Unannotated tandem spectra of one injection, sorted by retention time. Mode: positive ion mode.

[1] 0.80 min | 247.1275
247.1307	100
245.0985	37
241.1402	25
230.1248	27
230.0981	36
229.1274	28
212.0864	66
207.1277	52
201.1200	39
187.1125	57
181.9487	28
166.0867	37
144.0785	45
141.1054	44
136.0704	41
135.0532	49
132.1041	15
118.0831	36
113.9607	33
110.0221	32
105.9991	33

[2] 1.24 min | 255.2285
253.1478	52
247.0793	47
244.0726	48
242.1393	49
237.9579	52
237.2214	75
236.9366	41
231.0849	39
230.0604	43
220.2209	44
220.1028	44
219.2125	100
216.1316	43
215.9678	37
214.0621	52
213.0789	43
212.0053	43
207.1046	40
199.1707	51
198.9545	53
197.1283	44
190.0861	44
185.1545	47
181.1627	45
167.1425	48
149.1352	37
141.1596	49
139.1122	73
128.1513	48
125.0965	49
119.0843	51
111.0788	67
109.1033	52
107.0837	41
104.0775	40
98.0239	41

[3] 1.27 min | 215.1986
215.1964	58
213.1052	45
199.9918	100
197.0194	42
195.1112	65
190.0011	82
174.9695	53
155.0692	77
149.9105	10
140.0457	82
133.0964	72
125.9818	78
116.0652	73
103.0546	88
102.0951	78

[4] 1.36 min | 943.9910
944.0021	100
931.3260	11
798.7964	5
704.9872	15
704.2950	9
699.8494	10
688.0737	14
676.9725	15
674.0137	7
665.0682	9
616.8056	17
528.1732	13
514.1564	13
408.7798	2
406.9911	2
320.1790	3

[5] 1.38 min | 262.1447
246.2100	27
244.9655	11
244.9188	40
244.2403	31
244.1181	36
241.1428	45
218.9171	34
205.7832	19
205.0928	37
202.9947	37
198.1098	100
186.9406	37
170.0574	26
162.8601	32
132.0987	50
131.0035	42
120.0767	15
104.0530	47
96.9332	60

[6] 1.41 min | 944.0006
943.9984	100
921.9589	3
865.8691	11
859.7191	3
858.6223	5
858.4007	5
858.1966	5
839.0233	16
811.0351	8
753.0873	6
727.5818	18
665.9664	11
663.1803	9
660.6712	9
660.4308	5
621.0981	11
586.2887	18
537.0099	2
464.1237	10
422.7681	18
345.3678	8
279.2080	2
139.0229	2

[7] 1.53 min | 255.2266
253.1480	60
253.1133	38
253.0815	38
239.1692	63
234.9313	43
220.2122	17
219.2190	72
215.2286	29
213.0123	45
199.9272	46
185.9789	34
163.1526	47
158.9522	46
154.1289	46
134.9443	39
125.0943	13
122.8539	38
121.1086	100
120.0791	55
111.0747	40
95.0846	48
93.0730	40
80.0959	6

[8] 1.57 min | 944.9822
944.9863	100
930.7852	11
921.9713	43
875.2241	79
868.0018	74
856.3904	59
812.8105	68
799.4688	9
787.5327	55
773.5039	11
702.4316	64
698.2600	25
695.1185	36
695.0660	23
574.1431	9
566.7253	68
400.8669	36
340.0108	81

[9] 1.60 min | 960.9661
957.5645	47
948.9309	51
850.5233	61
804.8574	80
780.6718	57
754.1309	75
750.9260	12
710.4720	100
702.8375	75
691.1412	67
519.0605	59
459.2016	63
334.8921	67

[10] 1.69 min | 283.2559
267.1717	44
265.9337	32
265.7292	23
258.2619	48
258.0924	70
243.2272	35
225.2314	42
219.2234	55
166.0889	48
128.9522	100

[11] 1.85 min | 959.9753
926.4908	57
911.2212	10
895.9891	57
873.8347	41
834.0670	78
824.5983	57
797.8992	78
774.8604	49
742.1437	100
725.3169	43
714.3500	71
679.9893	33
633.7158	51
531.2006	74
307.1026	12
249.0666	80
234.9981	35

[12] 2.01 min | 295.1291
293.2077	42
293.1736	25
293.1293	38
293.1055	41
278.1185	34
273.1061	34
259.0754	39
257.2457	100
255.2391	33
253.0941	27
240.9114	34
232.0887	50
231.1183	23
221.8781	34
197.9368	25
186.0847	23
166.0842	70
158.0977	34
146.1211	26
143.1030	26
136.0759	33
131.0470	48
120.0802	58
120.0616	33
103.0546	15

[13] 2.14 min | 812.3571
812.3640	100
810.7633	46
810.1684	68
809.0811	47
808.8490	42
769.1151	32
767.2891	25
765.8234	52
744.6836	48
715.0260	52
693.6553	56
683.2892	48
678.7549	58
674.5045	31
667.1432	32
665.3102	25
656.0549	40
542.0121	27
539.2586	32
518.2304	45
512.2084	26
509.2578	45
472.2632	33
464.2311	23
456.1914	32
389.0328	39
359.2832	33
299.1365	38
276.8849	31
258.0959	38
221.1048	46
221.0782	33
211.1137	48
205.0759	40
153.0705	60
112.0880	27

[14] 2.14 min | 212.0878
210.1027	69
196.1096	48
194.9741	64
135.1153	58
125.0653	100
113.0191	73

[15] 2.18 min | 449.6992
447.9817	58
441.1792	56
440.7362	42
440.6903	64
432.0715	57
429.2505	53
425.1081	40
423.1693	100
421.9788	81
418.1850	48
415.7344	46
405.1781	61
397.8243	37
373.1965	50
363.1491	44
344.6987	52
337.1469	39
308.8631	50
308.1744	49
308.1290	43
253.1003	44
247.0510	40
164.0868	58
122.0653	38
110.0721	47

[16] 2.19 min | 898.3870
898.3848	100
894.1852	34
880.2833	21
843.0871	27
831.5401	21
830.9376	25
824.5986	30
813.4120	30
807.7908	30
804.9424	35
789.1644	28
787.2311	31
731.3180	28
722.7531	33
706.2664	25
697.7026	35
603.3457	27
547.8243	34
536.2909	32
533.2716	27
529.5095	36
508.2387	32
464.1496	30
427.1830	28
427.1213	35
422.1259	25
406.1402	21
377.1440	38
372.1744	31
356.9631	29
354.1634	24
330.0981	41
319.1328	34
317.0739	25
189.0804	24
110.0742	43

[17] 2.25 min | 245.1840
245.1859	100
243.2369	44
243.1003	40
229.1255	64
226.1467	68
223.1189	62
200.7976	65
199.1763	62
199.0359	50
197.1280	65
195.8422	40
195.0603	13
187.0987	37
185.0517	59
182.1149	72
155.1063	64
132.1025	88
111.0809	59

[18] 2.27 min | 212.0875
210.1171	38
209.9472	59
206.1978	25
194.0029	60
193.0845	89
183.1022	75
182.1044	72
179.1380	75
178.9143	77
177.1695	96
168.0031	66
166.0995	68
144.8584	74
136.1145	66
136.0680	79
133.9819	100
133.0827	55
113.9650	57
109.1034	66
89.0412	59

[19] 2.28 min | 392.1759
392.1761	44
390.1706	40
389.1788	48
385.2389	98
383.6620	77
377.2372	100
376.1518	53
371.1772	63
365.1435	94
363.7187	90
355.1458	69
343.1489	58
327.1580	56
326.1693	60
310.1674	82
307.1728	63
307.0717	69
302.9527	40
298.1360	63
283.1365	47
274.1532	69
263.1632	68
242.1457	69
213.1663	71
196.0820	63
146.0586	76
110.0702	76

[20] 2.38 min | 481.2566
479.2585	38
478.7864	65
478.2346	48
463.2025	59
460.9692	59
458.9673	100
451.1800	40
432.8497	76
427.9568	78
419.1340	43
415.7101	66
414.0683	47
406.1804	51
380.1909	78
370.8701	49
348.0622	43
343.6501	40
303.7184	52
283.1529	44
247.0792	37
246.0510	45
229.1165	63
225.0824	43
219.0999	58
208.1312	50
136.0725	66
133.0504	57
129.0981	53
128.0319	42
119.0452	37

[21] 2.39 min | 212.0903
212.0933	100
189.0477	35
186.1418	30
185.0978	30
183.1453	31
177.0900	25
174.0415	23
169.0780	32
167.0732	35
140.0647	24
138.9738	4
138.0650	35
113.0172	39
108.0767	29

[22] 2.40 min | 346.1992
329.9214	57
329.1948	77
328.1798	64
326.6614	73
326.1724	76
323.1027	44
311.1518	49
307.2566	56
307.0786	51
292.1319	81
288.1890	44
288.1316	51
286.1317	50
254.1814	54
247.1264	61
246.1453	100
233.1167	49
229.1257	54
228.0484	59
227.1764	79
216.1406	60
215.1381	56
215.1057	84
214.1271	64
211.1457	63
201.1194	73
186.1255	69
185.0843	56
158.0752	79
156.0175	74
154.0597	57
153.0510	56
142.1096	63
133.0620	50
116.0631	67
96.9412	56

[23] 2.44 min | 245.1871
245.1876	100
243.2274	22
236.0886	23
235.8837	27
228.1743	31
227.1773	22
226.1228	35
225.1250	23
221.0455	28
216.1402	22
215.2545	33
212.0719	33
207.9818	15
202.0544	22
200.1266	19
199.1800	11
198.1242	19
197.2316	10
197.1332	29
191.1439	14
177.0394	18
173.1286	22
157.1801	26
152.9818	8
132.1001	48
131.9781	25
110.0741	25
77.9215	10

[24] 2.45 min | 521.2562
521.2613	100
519.7078	23
518.6244	23
518.2664	19
518.2211	17
517.9402	21
514.0025	22
512.8885	27
510.7318	17
503.7436	18
502.7301	17
498.7174	24
498.4996	17
494.9067	25
493.7252	28
485.2356	21
444.1731	18
429.0977	19
425.2351	24
364.1053	23
339.2550	22
326.1174	17
313.1662	18
284.1986	19
265.1036	20
211.1136	21
198.8280	22
113.0741	20
110.0804	18

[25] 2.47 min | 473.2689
473.2625	86
471.5020	75
470.5732	65
470.2598	78
466.7299	69
457.7185	58
456.6928	56
440.7443	66
433.2138	62
429.6874	78
420.8345	44
418.0952	57
413.2624	60
404.2610	60
393.1970	62
391.7105	60
383.2093	53
377.0626	47
376.1665	49
369.2006	49
367.1880	52
358.1559	49
344.1426	48
337.0408	58
247.1291	51
229.1163	66
228.1322	55
208.7575	62
207.0899	100
203.0741	66
167.1217	60
136.0724	47
116.0265	58

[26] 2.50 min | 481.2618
481.2570	100
479.6621	33
478.5164	30
478.2396	24
478.2087	25
477.9462	28
477.9114	26
470.0599	29
466.9323	36
461.2897	20
455.2354	28
446.9208	26
439.7548	35
422.9851	33
399.8713	37
387.0098	31
379.2380	36
360.1174	27
347.1883	21
346.2117	22
302.8553	34
281.1045	29
263.0951	26
261.1585	33
246.1384	27
230.9366	32
223.1010	26
216.1316	28
211.1484	24
187.0714	20
186.0764	20
182.0531	28
155.0840	22
138.0508	20
137.0610	22
120.0768	28

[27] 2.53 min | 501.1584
501.1608	100
499.5628	32
499.2248	25
498.9936	50
498.2597	31
493.7391	26
478.8781	36
477.8769	37
469.2148	34
443.2471	34
443.2010	30
443.1549	26
440.0265	27
431.2365	36
427.6976	29
426.8913	42
397.2055	25
396.1868	32
383.1864	30
371.2077	25
361.8042	28
328.6824	30
310.0853	27
305.1737	36
277.1601	35
265.1752	25
260.0919	26
249.1516	32
213.0849	24
157.8100	33
157.1631	28
130.0577	28
121.0888	30
110.0743	35
101.0461	28
93.0692	29

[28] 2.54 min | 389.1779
387.2216	52
386.8339	60
386.2430	43
373.1929	40
371.2280	39
357.2078	63
356.2342	46
344.0748	60
331.1768	45
312.2093	59
312.1284	50
309.1677	41
249.1642	40
222.1064	48
215.1468	55
188.9300	48
185.1303	57
158.0751	43
136.0782	100
130.0668	48
112.9854	39
110.0743	40
102.0569	45

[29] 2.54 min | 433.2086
433.2058	100
431.4474	34
431.3036	22
422.8299	23
415.2344	28
408.6915	29
406.1766	22
405.9400	28
389.0802	24
384.6996	27
377.7166	21
376.9124	20
373.7044	26
357.2013	25
343.2225	21
330.1309	21
316.1569	23
312.0229	19
303.1154	26
295.6769	23
285.1224	25
284.1318	20
269.0787	19
261.1490	21
243.1935	25
242.1456	21
232.1512	22
231.1624	22
227.8891	28
213.0994	23
206.1034	23
196.0373	20
184.0783	23
130.0464	22
129.9284	36
111.0432	31

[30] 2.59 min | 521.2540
521.2542	100
519.6230	38
519.0697	38
518.2922	22
513.4933	38
512.2899	35
510.7504	29
507.5080	22
504.1776	25
498.5002	25
480.9928	30
474.3245	31
471.7446	28
470.2069	39
468.4090	42
438.8541	32
429.8902	28
396.6544	25
387.2020	26
343.1192	22
328.1882	30
321.9409	27
319.2148	26
290.2163	27
281.0838	22
247.1326	22
240.0688	24
238.9568	25
219.0264	33
213.1197	28
204.0967	27
202.0886	28
183.1129	25
170.0576	32
136.0796	31
129.1009	27

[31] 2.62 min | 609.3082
609.3109	100
606.2885	88
602.0312	77
601.9531	50
573.7830	58
553.2505	59
548.6077	34
544.6099	40
486.7889	43
470.7547	70
432.7957	35
432.2534	45
390.1444	35
388.7148	45
365.1391	34
323.1845	41
309.1779	42
283.1394	62
265.0907	37
252.0279	37
215.1436	68
197.1003	37
196.0817	52
157.0981	52

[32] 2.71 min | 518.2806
516.2883	100
515.2602	38
514.7933	35
512.5952	41
512.2675	32
508.4682	48
504.2225	31
500.2930	38
499.2822	50
481.1807	46
476.9378	49
471.0361	35
470.2330	37
433.2228	43
424.6942	36
403.2179	33
373.6700	41
373.1439	38
372.2209	35
349.2778	36
309.1923	37
285.2704	32
284.2091	32
262.1421	38
253.0942	41
252.1136	33
227.1026	35
225.1453	31
196.1126	36
156.0772	46
110.0722	41

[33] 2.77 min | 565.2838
565.2860	100
563.6163	11
562.9881	15
562.2879	12
560.3090	10
556.7905	11
554.7073	9
547.5212	10
528.6302	8
528.3145	10
507.9648	12
506.2438	9
480.0019	8
479.2653	8
478.6511	10
428.2488	12
413.2260	8
400.1339	8
380.1570	8
370.1305	8
363.1906	8
357.6815	8
329.1115	9
321.2195	13
321.0876	11
306.1685	9
301.1500	9
293.1835	8
272.1495	7
253.1286	7
251.1502	10
219.1322	10
112.0732	8

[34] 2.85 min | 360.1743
360.1747	100
347.1791	54
342.2288	65
342.1954	83
317.0705	51
314.1217	48
300.1771	61
299.1469	58
294.7740	44
271.1656	49
261.1136	69
259.1106	43
254.0924	68
247.1493	83
246.1416	61
241.1184	44
241.0720	44
240.1008	56
231.1213	83
230.1238	51
229.1436	44
229.1147	70
225.1183	48
223.1190	62
213.1167	43
211.1011	56
200.1375	51
195.0965	44
188.0938	61
167.0885	57
166.0718	55
159.0776	43
158.0901	44
148.8208	58
143.0863	62
94.9313	50

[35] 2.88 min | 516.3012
514.7538	51
514.6533	67
514.0484	62
513.3171	44
513.2467	57
505.2505	56
503.3067	45
499.3139	46
499.2678	100
471.2823	51
447.1696	56
419.2647	46
417.8844	68
416.2220	58
413.1498	47
344.2521	56
320.1722	77
309.1853	43
300.1221	54
288.1451	44
285.1729	53
277.1403	47
255.1406	45
240.0566	53
225.2259	49
207.9936	43
168.1218	47
140.0905	55
96.0770	49

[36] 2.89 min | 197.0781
197.0797	100
195.1199	18
190.0397	22
186.1242	2
182.0990	13
174.9749	12
172.1535	3
166.9651	12
156.9113	7
155.0718	24
152.1929	12
141.9981	17
132.0012	14
103.0284	11

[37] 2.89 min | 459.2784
459.2819	100
457.2356	46
448.7240	20
443.5407	29
440.0476	35
437.2339	25
429.9812	38
419.7133	21
416.1652	22
414.2145	19
408.8567	24
405.1827	20
390.2158	24
374.9792	28
373.2661	20
372.1902	22
362.2550	28
329.1536	21
327.2015	21
285.0856	26
265.1745	39
223.0894	21
221.1355	28
220.1296	20
218.1555	23
217.0985	19
215.1414	21
197.1285	20
186.1201	20
177.1168	22
165.9098	20
159.0828	23
141.0665	25
133.0787	43
129.1085	30
99.0850	20

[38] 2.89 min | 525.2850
525.2889	100
523.7800	8
523.5093	11
523.2968	11
523.2649	24
522.7764	8
522.2661	22
519.2556	8
517.8914	7
510.9036	7
494.6818	13
491.9190	11
491.2262	6
460.1155	7
428.2867	8
412.2078	7
393.7149	8
354.2013	7
284.1018	7
283.1365	7
279.1432	11
243.1409	7
241.1773	7
229.1288	8
225.1454	8
212.1128	7
195.1078	10
169.9928	8

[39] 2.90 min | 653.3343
653.3367	100
651.6891	9
651.5939	6
651.3386	5
650.8511	5
650.3079	7
650.2723	5
649.8156	7
649.7446	9
640.5391	8
637.1786	5
618.2850	5
613.3510	5
611.3365	5
609.2961	6
587.3262	6
586.6367	8
568.6940	5
541.2763	5
527.7621	5
471.2997	7
447.2496	6
442.0372	5
405.6636	6
349.9812	6
328.1884	8
320.0761	6
288.1417	5
281.2007	6
244.1039	5
239.2771	6
237.1391	6
235.0717	6
222.0917	7
221.1110	7
175.0854	5

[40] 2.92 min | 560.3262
558.2683	32
558.1680	25
557.6227	33
547.3309	20
545.2964	30
544.2983	47
543.3018	100
524.3016	22
523.7594	21
504.2669	19
499.2870	23
499.2559	18
437.2003	21
436.5223	23
427.2162	20
418.2057	22
413.1739	22
408.1887	20
407.1479	19
388.2522	18
382.1235	27
357.1513	20
332.8450	22
319.1436	20
310.3446	18
306.0470	25
305.0416	18
294.1798	18
223.1101	22
200.0622	19
193.1277	26
171.1599	23
113.0764	22
111.0422	19
110.0409	29

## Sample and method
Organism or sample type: Homo sapiens
Acquired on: maXis
Preparation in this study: Skin swabs extracted in 50% ethanol, analysed by LC-MS/MS on a Bruker maXis qTOF.
Material: facial skin swab
Time: day 10
Dataset: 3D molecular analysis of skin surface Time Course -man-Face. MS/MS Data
